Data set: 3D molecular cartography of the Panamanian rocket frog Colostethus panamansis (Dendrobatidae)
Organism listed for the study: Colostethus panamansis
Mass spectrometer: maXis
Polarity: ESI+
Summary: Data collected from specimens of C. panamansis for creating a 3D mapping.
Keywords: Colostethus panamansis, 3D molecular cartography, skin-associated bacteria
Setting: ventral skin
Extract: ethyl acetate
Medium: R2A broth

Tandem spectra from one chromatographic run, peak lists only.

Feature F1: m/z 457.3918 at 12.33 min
       MZ Abundance
  100.086         6
  112.129         4
  192.042         5
  195.079         4
  271.147         6
  285.133         5
  324.103         6
  407.423         4
  437.241         4
  457.393       100

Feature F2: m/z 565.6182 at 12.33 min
       MZ Abundance
  281.314        16
  282.306        94
  283.312         9
  299.336        17
  309.354        12
  310.342       100
  311.339        18
  321.187         8
  327.363        15
  520.335        11

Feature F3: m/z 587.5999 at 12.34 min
       MZ Abundance
   99.114         5
  162.071         6
  241.127         6
  247.229         7
  297.150         6
  558.057         7
  584.326         6
  585.326         8
  585.469         8
  587.603       100

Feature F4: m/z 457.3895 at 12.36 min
       MZ Abundance
  132.110        10
  179.099         6
  191.106         6
  200.067         9
  201.055         5
  238.107         7
  315.185         8
  356.185         6
  372.188         6
  457.388       100

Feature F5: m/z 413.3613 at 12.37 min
       MZ Abundance
  149.142         8
  179.118        11
  209.107         7
  219.231         6
  240.183         6
  245.218         7
  339.203         7
  376.354        12
  379.385         6
  413.364       100

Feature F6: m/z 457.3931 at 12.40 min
       MZ Abundance
  125.070         7
  155.120         5
  197.114         5
  200.133         5
  255.142         6
  261.159         5
  291.074         5
  405.164         5
  455.350         4
  457.391       100

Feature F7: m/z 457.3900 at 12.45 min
       MZ Abundance
  127.093         4
  137.068         4
  155.053         5
  237.136         6
  253.215         4
  257.199         6
  258.176         4
  295.186         4
  394.446         4
  457.393       100

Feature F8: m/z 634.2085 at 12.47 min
       MZ Abundance
  226.065        47
  300.090        41
  301.091        63
  355.101        47
  356.109        50
  357.104        74
  358.104        41
  359.099        37
  363.060        34
  634.210       100

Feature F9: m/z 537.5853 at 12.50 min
       MZ Abundance
  281.322        24
  282.308       100
  283.055         8
  283.306        24
  299.335        25
  300.331         8
  461.317         7
  485.352         7
  535.381         7
  535.551         6

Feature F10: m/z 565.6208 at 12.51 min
       MZ Abundance
  234.037        14
  282.306       100
  283.306        10
  299.333        18
  309.348        15
  310.341        68
  311.338        14
  327.361        34
  509.240        10
  563.368        11

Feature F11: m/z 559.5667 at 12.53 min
       MZ Abundance
  112.086        11
  283.061         9
  287.123         8
  328.117         7
  414.306         9
  445.251         9
  478.876         9
  499.265         9
  557.447        16
  559.570       100

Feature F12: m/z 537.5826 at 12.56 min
       MZ Abundance
  193.148         3
  251.153         3
  281.317        14
  282.306       100
  283.310        24
  289.181         3
  299.332        15
  300.339         4
  461.322         3
  485.361         5

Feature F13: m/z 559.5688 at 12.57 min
       MZ Abundance
  123.054         7
  191.104         6
  195.119         6
  271.016         5
  280.102         5
  337.170         5
  345.228         6
  514.200         6
  557.474         8
  559.565       100

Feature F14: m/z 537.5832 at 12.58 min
       MZ Abundance
  281.321        12
  282.306       100
  283.311        11
  284.308         5
  285.075         3
  299.334        13
  300.342         4
  381.323         3
  461.320         3
  462.326         3

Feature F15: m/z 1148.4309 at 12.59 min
       MZ Abundance
  299.092        41
  355.102       100
  356.103        41
  357.103        24
  359.064        41
  371.135        67
  372.136        30
  429.128        46
  430.132        24
  445.159        45

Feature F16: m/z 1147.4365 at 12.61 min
       MZ Abundance
  299.088        33
  355.102       100
  356.104        30
  357.100        17
  359.061        37
  360.061        16
  371.137        55
  429.126        47
  430.129        16
  445.162        31

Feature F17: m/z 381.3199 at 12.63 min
       MZ Abundance
  152.141        12
  157.149        12
  178.106        13
  236.156        17
  237.135        12
  291.196        47
  292.201        16
  336.258        43
  379.365        12
  381.319       100

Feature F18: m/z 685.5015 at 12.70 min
       MZ Abundance
  123.053         6
  223.095         4
  282.079         4
  357.089         3
  359.061         6
  387.146         4
  439.040         3
  554.384         3
  665.528         7
  685.497       100

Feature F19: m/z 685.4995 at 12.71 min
       MZ Abundance
  183.172         2
  203.040         2
  225.069         3
  299.091         3
  430.140         2
  497.323         5
  553.380         3
  683.362         2
  683.592         2
  685.497       100

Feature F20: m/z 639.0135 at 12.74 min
       MZ Abundance
  108.094        47
  111.015        48
  117.098        51
  175.148        80
  233.107        55
  233.196       100
  313.060        56
  351.324        50
  561.398        49
  637.506        53

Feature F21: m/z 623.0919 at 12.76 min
       MZ Abundance
  245.957        13
  331.986        12
  394.006        21
  414.015        17
  416.014        12
  476.040        25
  478.034        34
  540.056       100
  558.064        36
  623.092       100

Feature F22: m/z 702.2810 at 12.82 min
       MZ Abundance
  167.069        18
  223.084        73
  225.062        29
  285.033        44
  299.091        72
  355.101       100
  356.102        27
  359.064        47
  371.133        20
  429.133        27

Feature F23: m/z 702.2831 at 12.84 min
       MZ Abundance
  223.083        47
  225.064        35
  285.034        30
  299.092        56
  355.103       100
  356.105        60
  357.096        26
  359.065        65
  371.133        30
  429.131        28

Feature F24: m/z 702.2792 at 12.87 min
       MZ Abundance
  223.084        41
  225.065        24
  281.078        19
  285.037        41
  299.091        60
  355.103       100
  356.107        25
  359.062        46
  371.136        22
  429.133        22

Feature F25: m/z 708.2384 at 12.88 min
       MZ Abundance
  223.086        15
  225.080        20
  301.087        14
  355.103        19
  356.104        19
  357.102        30
  358.103        21
  372.137        20
  373.133        13
  708.236       100

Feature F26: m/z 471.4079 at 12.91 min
       MZ Abundance
  107.092         3
  137.073         4
  154.098         3
  237.132         3
  253.189         4
  295.125         3
  308.194         3
  391.060         3
  469.251        12
  471.409       100

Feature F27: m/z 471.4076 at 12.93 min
       MZ Abundance
  133.001         6
  158.169         6
  233.132         6
  234.139         5
  249.010         5
  249.126         6
  252.198         5
  367.184         6
  469.245        13
  471.407       100

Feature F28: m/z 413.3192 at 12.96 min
       MZ Abundance
  112.087         6
  158.102         6
  187.204         6
  199.026         8
  279.200         9
  298.217         7
  301.173        10
  411.241         9
  411.346         8
  413.321       100

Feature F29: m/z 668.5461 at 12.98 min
       MZ Abundance
  117.102        78
  137.124        21
  175.151       100
  186.144        81
  233.196        30
  315.311        20
  481.311        19
  509.446        26
  621.465        23
  665.541        21

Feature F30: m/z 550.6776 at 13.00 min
       MZ Abundance
  123.054        11
  208.019         7
  214.098        11
  299.108         8
  326.167         8
  361.052         9
  420.372         8
  479.256         8
  493.230         8
  550.685       100

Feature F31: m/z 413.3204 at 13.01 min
       MZ Abundance
  131.020         7
  189.145         8
  190.032         8
  197.101         8
  243.300         9
  291.191        13
  344.148        10
  347.290         8
  411.355         8
  413.325       100

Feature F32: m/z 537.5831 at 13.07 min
       MZ Abundance
  237.137         4
  254.277         4
  265.166         3
  278.032         3
  281.318        18
  282.305       100
  283.308        19
  297.162         3
  299.330        21
  463.327         4

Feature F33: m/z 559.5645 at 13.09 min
       MZ Abundance
  145.097         3
  150.117         3
  189.176         2
  205.097         2
  288.034         3
  345.203         3
  373.188         3
  457.296         3
  545.927         3
  559.571       100

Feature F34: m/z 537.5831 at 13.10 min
       MZ Abundance
  135.097         3
  281.317        18
  282.304       100
  283.310         9
  299.332        14
  300.330         4
  301.066         3
  369.012         3
  452.350         3
  473.350         3

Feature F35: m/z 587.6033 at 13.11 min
       MZ Abundance
  162.139         8
  283.090         8
  284.138         9
  312.192         9
  417.325         8
  469.017         9
  551.214         8
  558.076         9
  585.482        15
  587.600       100

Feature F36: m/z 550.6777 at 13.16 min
       MZ Abundance
  114.079         8
  229.075        18
  233.052         8
  279.271         9
  287.173         8
  490.316         8
  547.259        11
  547.482        13
  548.592        11
  550.678       100

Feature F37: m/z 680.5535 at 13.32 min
       MZ Abundance
  439.246        41
  495.312        78
  496.315        56
  551.379        88
  552.383        29
  607.445       100
  608.445        28
  663.514        78
  664.517        17
  677.523        13

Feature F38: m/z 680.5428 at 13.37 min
       MZ Abundance
  439.244        25
  495.313       100
  496.314        42
  551.380        84
  552.383        32
  553.380         9
  607.450        83
  608.456        28
  663.514        27
  664.517        21

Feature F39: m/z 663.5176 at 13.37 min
       MZ Abundance
  383.169        13
  439.240        27
  495.313       100
  496.308        30
  497.318        11
  551.385        82
  552.387        27
  607.443        43
  608.449        17
  663.511         9

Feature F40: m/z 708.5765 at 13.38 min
       MZ Abundance
  439.243        14
  495.306        51
  496.311        17
  551.385        73
  552.376        21
  607.447       100
  608.449        27
  663.511        57
  664.525        31
  665.537        17

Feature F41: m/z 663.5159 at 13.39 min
       MZ Abundance
  210.111         6
  439.244        26
  440.256        11
  495.308       100
  496.312        32
  551.381        51
  552.381         9
  607.450        20
  608.440         8
  663.518         9

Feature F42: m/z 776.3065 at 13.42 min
       MZ Abundance
  223.085        30
  285.036        24
  299.091        45
  355.104       100
  356.103        29
  357.100        22
  359.062        45
  360.063        14
  371.135        30
  429.128        20

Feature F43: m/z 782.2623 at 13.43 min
       MZ Abundance
  223.085        25
  299.095        24
  355.104        42
  356.105        35
  357.100        42
  358.104        34
  360.067        20
  361.063        28
  373.127        25
  782.263       100

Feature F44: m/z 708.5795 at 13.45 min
       MZ Abundance
  439.238        20
  495.309       100
  496.317        23
  551.380        68
  552.372        21
  607.450        69
  608.457        35
  609.482        11
  663.521        56
  664.517        48

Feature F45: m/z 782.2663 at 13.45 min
       MZ Abundance
  124.095        22
  299.088        39
  300.090        28
  301.091        35
  355.101        55
  356.103        44
  357.104        80
  358.106        37
  362.064        21
  782.263       100

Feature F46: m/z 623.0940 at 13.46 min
       MZ Abundance
  394.006        19
  414.018        14
  416.019         9
  456.025        12
  476.043        10
  478.035        15
  540.059        60
  541.067        11
  558.069        27
  623.094       100

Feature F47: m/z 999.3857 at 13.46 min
       MZ Abundance
  223.083        21
  299.091        27
  355.103       100
  356.104        44
  357.103        21
  359.064        41
  371.133        60
  372.141        24
  429.129        53
  445.159        25

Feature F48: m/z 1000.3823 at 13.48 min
       MZ Abundance
  223.083        15
  299.088        30
  355.103       100
  356.102        24
  359.061        45
  360.062        19
  371.135        36
  372.137        15
  429.131        39
  445.157        15

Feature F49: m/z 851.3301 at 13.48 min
       MZ Abundance
  223.089        18
  299.097        21
  300.086        16
  355.104       100
  356.102        32
  357.102        18
  372.140        15
  373.125        18
  429.135        17
  445.150        17

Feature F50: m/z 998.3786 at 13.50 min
       MZ Abundance
  223.084        25
  285.037        29
  299.088        66
  355.102       100
  356.107        51
  359.061        66
  371.133        86
  373.118        26
  429.130        28
  430.124        30

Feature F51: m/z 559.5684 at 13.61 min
       MZ Abundance
  110.028         6
  123.097         8
  209.098         9
  243.125         5
  337.256         7
  453.019         5
  457.316         6
  504.340         6
  557.479        10
  559.569       100

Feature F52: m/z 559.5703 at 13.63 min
       MZ Abundance
  132.080         9
  177.034         8
  179.121         7
  200.078         9
  200.886         7
  226.027         8
  247.161        13
  556.303         8
  557.511        11
  559.574       100

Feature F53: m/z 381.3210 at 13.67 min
       MZ Abundance
  126.104        22
  225.181        12
  234.131        16
  236.143        14
  263.165        10
  279.206        12
  291.195        44
  336.258        48
  337.263        14
  381.322       100

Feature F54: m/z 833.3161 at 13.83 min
       MZ Abundance
  167.067        23
  239.116        63
  281.077        16
  299.088        82
  355.104       100
  356.101        41
  357.101        23
  359.061        27
  360.071        18
  415.080        28

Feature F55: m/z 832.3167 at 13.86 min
       MZ Abundance
  167.070        17
  225.064        17
  239.116        32
  299.089        45
  300.090        18
  355.103       100
  356.102        22
  357.105        21
  359.062        23
  415.080        19

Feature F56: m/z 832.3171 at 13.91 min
       MZ Abundance
  167.070        20
  225.063        18
  239.117        46
  299.089        52
  355.103       100
  356.104        33
  357.100        16
  359.062        24
  415.076        20
  429.127        16

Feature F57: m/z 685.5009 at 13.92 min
       MZ Abundance
  135.127         6
  181.106         6
  205.110         7
  215.119         8
  221.050         6
  251.056        16
  299.092         8
  511.207         9
  682.377         8
  685.499       100

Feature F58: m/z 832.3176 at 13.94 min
       MZ Abundance
  167.070        29
  225.064        20
  239.117        55
  299.089        72
  300.091        17
  355.103       100
  356.103        37
  357.100        25
  359.060        25
  415.072        20

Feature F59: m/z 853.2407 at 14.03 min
       MZ Abundance
  226.971        39
  299.095        41
  355.103       100
  356.106        44
  357.096        38
  359.063        45
  360.070        22
  371.139        35
  416.084        24
  853.228        30

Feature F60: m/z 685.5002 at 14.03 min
       MZ Abundance
  150.068        11
  206.915        14
  212.128         9
  216.941        28
  218.940        15
  226.972        44
  248.011         8
  311.085         8
  344.972        10
  685.493       100
